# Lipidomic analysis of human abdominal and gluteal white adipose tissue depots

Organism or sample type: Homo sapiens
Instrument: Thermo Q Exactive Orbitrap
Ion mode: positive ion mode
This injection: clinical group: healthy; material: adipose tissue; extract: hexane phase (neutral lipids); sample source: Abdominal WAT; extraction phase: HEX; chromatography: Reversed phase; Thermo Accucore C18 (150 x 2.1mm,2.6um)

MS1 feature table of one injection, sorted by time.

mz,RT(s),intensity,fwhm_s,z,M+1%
662.573,751,2.0e5,16,-,-
647.466,751,1.7e5,32,-,-
703.546,751,8.3e4,40,-,-
699.597,751,7.1e4,29,-,-
551.552,754,1.6e5,11,-,-
396.907,754,8.2e4,155,-,-
704.011,754,7.5e4,19,-,-
283.227,754,6.4e4,19,-,-
374.064,754,5.7e4,24,-,-
372.067,754,5.6e4,29,-,-
453.167,754,5.6e4,16,-,-
417.346,757,8.9e4,171,-,-
514.878,757,5.9e4,21,-,-
409.273,757,5.9e4,19,-,-
624.558,759,2.7e5,16,1,39
529.463,762,4.0e5,11,-,-
597.487,762,4.0e5,11,-,-
629.514,762,2.1e5,13,-,-
684.526,762,1.1e5,19,-,-
699.498,762,6.9e4,13,-,-
456.141,762,6.1e4,27,-,-
652.553,765,1.1e6,13,1,44
657.508,765,6.2e5,13,1,62
922.293,765,4.6e5,11,1,87
738.625,765,3.8e5,133,1,52
568.429,765,2.1e5,11,-,-
743.581,765,2.0e5,24,1,52
679.572,765,1.9e5,29,-,-
680.583,765,1.6e5,13,-,-
770.599,765,1.0e5,32,-,-
452.235,765,7.9e4,51,-,-
603.497,767,3.7e5,16,1,49
598.542,767,3.0e5,16,1,38
717.565,767,1.3e5,21,-,-
631.576,767,1.0e5,11,-,-
644.563,770,1.7e5,16,-,-
394.302,770,1.3e5,176,-,-
577.481,773,2.9e5,13,-,-
712.609,773,2.4e5,93,1,51
795.613,773,1.9e5,19,1,51
495.835,773,7.6e4,72,-,-
439.873,773,6.7e4,59,-,-
513.420,773,6.5e4,51,-,-
514.377,773,6.5e4,29,-,-
790.657,775,3.2e5,19,1,47
714.589,775,3.0e5,13,1,44
709.542,775,1.6e5,21,-,-
619.492,775,1.5e5,21,-,-
349.061,775,1.1e5,171,-,-
372.167,775,8.1e4,152,-,-
378.901,775,7.7e4,56,-,-
419.353,778,1.2e6,11,1,32
531.478,778,1.1e6,11,1,38
764.641,778,4.9e5,32,1,42
562.521,778,4.8e5,13,1,38
704.583,778,4.1e5,24,1,50
614.536,778,3.0e5,16,1,40
769.597,778,2.0e5,35,-,-
535.473,778,1.0e5,16,-,-
454.294,778,9.8e4,174,-,-
385.155,778,8.3e4,61,-,-
433.332,778,8.1e4,147,-,-
535.402,778,7.6e4,64,-,-
709.827,778,7.4e4,32,-,-
793.675,778,7.3e4,21,-,-
628.499,778,6.8e4,27,-,-
561.110,778,6.6e4,56,-,-
298.246,778,6.4e4,32,-,-
768.636,781,6.8e4,32,-,-
305.913,781,6.5e4,45,-,-
442.302,783,1.2e5,316,-,-
591.398,786,2.9e5,11,-,-
862.787,786,9.5e4,198,-,-
427.847,786,8.7e4,161,-,-
725.518,786,8.5e4,43,-,-
728.606,786,7.6e4,16,-,-
337.236,786,7.6e4,21,-,-
530.516,788,1.3e5,11,-,-
317.115,788,9.3e4,155,-,-
377.327,788,8.0e4,158,-,-
504.861,788,7.5e4,158,-,-
408.231,788,7.4e4,37,-,-
454.866,788,7.1e4,48,-,-
391.108,791,7.8e4,67,-,-
719.855,791,7.0e4,19,-,-
678.568,794,4.1e5,16,-,-
683.523,794,2.7e5,19,-,-
261.111,794,8.7e4,153,-,-
328.358,794,8.2e4,222,-,-
395.289,794,7.8e4,11,-,-
424.204,794,7.8e4,19,-,-
284.911,794,7.2e4,56,-,-
640.553,796,1.7e5,40,1,41
645.507,796,8.6e4,27,-,-
342.869,796,7.2e4,152,-,-
270.280,796,6.6e4,61,-,-
646.577,799,2.0e5,11,-,-
651.533,799,1.6e5,11,-,-
742.620,799,1.2e5,29,-,-
687.535,802,5.4e5,13,-,-
711.514,802,3.9e5,13,-,-
698.593,802,2.5e5,27,-,-
596.610,802,2.1e5,13,-,-
818.189,802,2.0e5,13,1,68
359.205,802,8.0e4,163,-,-
479.262,802,7.3e4,21,-,-
659.502,804,1.2e6,13,-,-
666.604,804,5.0e5,13,1,46
603.534,804,4.5e5,16,1,40
733.537,804,2.1e5,11,-,-
753.644,804,1.8e5,662,-,-
756.638,804,1.5e5,21,1,65
901.806,804,1.0e5,252,-,-
266.173,804,8.9e4,171,-,-
514.410,804,7.0e4,32,-,-
667.528,807,1.3e6,13,1,41
649.481,807,4.0e5,27,1,37
493.351,807,1.7e5,67,-,-
782.650,807,1.0e5,40,-,-
919.816,807,9.3e4,195,-,-
755.658,807,9.1e4,11,-,-
837.738,807,7.3e4,43,-,-
577.519,810,1.4e6,13,1,39
339.289,810,1.3e6,19,1,21
313.274,810,1.2e6,16,1,18
685.498,810,1.2e6,13,1,39
633.508,810,1.2e6,29,1,42
656.562,810,9.5e5,11,-,-
703.569,810,5.4e5,13,-,-
595.531,810,4.0e5,11,-,-
702.490,810,3.3e5,16,-,-
753.487,810,2.9e5,13,-,-
677.495,810,2.6e5,11,-,-
529.462,810,2.3e5,13,-,-
666.568,810,2.0e5,16,-,-
1007.790,810,1.8e5,11,-,-
676.475,810,1.1e5,13,-,-
779.659,810,1.1e5,147,-,-
672.526,810,9.7e4,27,-,-
522.386,810,9.2e4,174,-,-
429.261,810,8.7e4,24,-,-
717.565,810,8.3e4,24,-,-
783.612,810,7.9e4,16,-,-
257.100,810,7.7e4,184,-,-
416.374,812,1.5e5,318,-,-
575.504,812,9.3e4,27,-,-
803.638,812,9.2e4,13,-,-
553.391,812,7.0e4,24,-,-
455.314,815,9.1e4,147,-,-
586.542,818,9.7e5,14,-,-
607.471,818,3.5e5,14,-,-
659.480,818,2.5e5,14,-,-
551.504,818,1.7e5,16,-,-
461.830,818,7.3e4,67,-,-
635.509,820,2.0e5,24,-,-
536.167,823,1.6e5,27,-,-
811.644,823,1.3e5,91,-,-
270.280,823,1.1e5,27,-,-
377.327,823,8.1e4,70,-,-
996.311,826,3.1e5,11,1,81
806.688,826,2.6e5,46,1,54
785.628,826,2.1e5,19,1,44
936.824,826,1.9e5,11,-,-
280.163,826,1.5e5,386,-,-
392.265,826,1.0e5,193,-,-
372.167,826,9.0e4,72,-,-
670.564,826,7.9e4,27,-,-
378.901,826,7.2e4,22,-,-
291.196,826,6.8e4,27,-,-
272.259,829,7.4e5,465,-,-
780.672,829,4.5e5,16,1,51
704.583,829,3.3e5,11,-,-
626.573,829,3.2e5,13,-,-
411.399,829,2.9e5,11,-,-
428.426,829,2.1e5,11,-,-
379.253,829,1.4e5,388,-,-
433.332,829,1.3e5,67,-,-
459.303,829,1.1e5,235,-,-
682.364,829,9.0e4,14,-,-
755.659,829,8.7e4,11,-,-
425.366,829,8.4e4,198,-,-
315.253,829,8.1e4,27,-,-
301.294,829,7.8e4,13,-,-
725.519,829,7.3e4,32,-,-
363.294,829,7.0e4,29,-,-
646.615,831,5.2e5,13,1,49
730.599,831,2.7e5,13,-,-
631.529,831,2.1e5,16,-,-
476.330,831,1.3e5,334,-,-
694.598,831,1.2e5,16,-,-
655.337,831,1.2e5,367,-,-
420.319,831,1.2e5,273,-,-
464.375,831,1.1e5,262,-,-
630.620,831,1.1e5,11,-,-
411.173,831,1.0e5,310,-,-
259.191,831,8.1e4,80,-,-
375.322,831,8.1e4,29,-,-
726.625,834,2.3e5,107,1,52
832.704,834,2.2e5,24,1,62
422.327,834,1.5e5,313,-,-
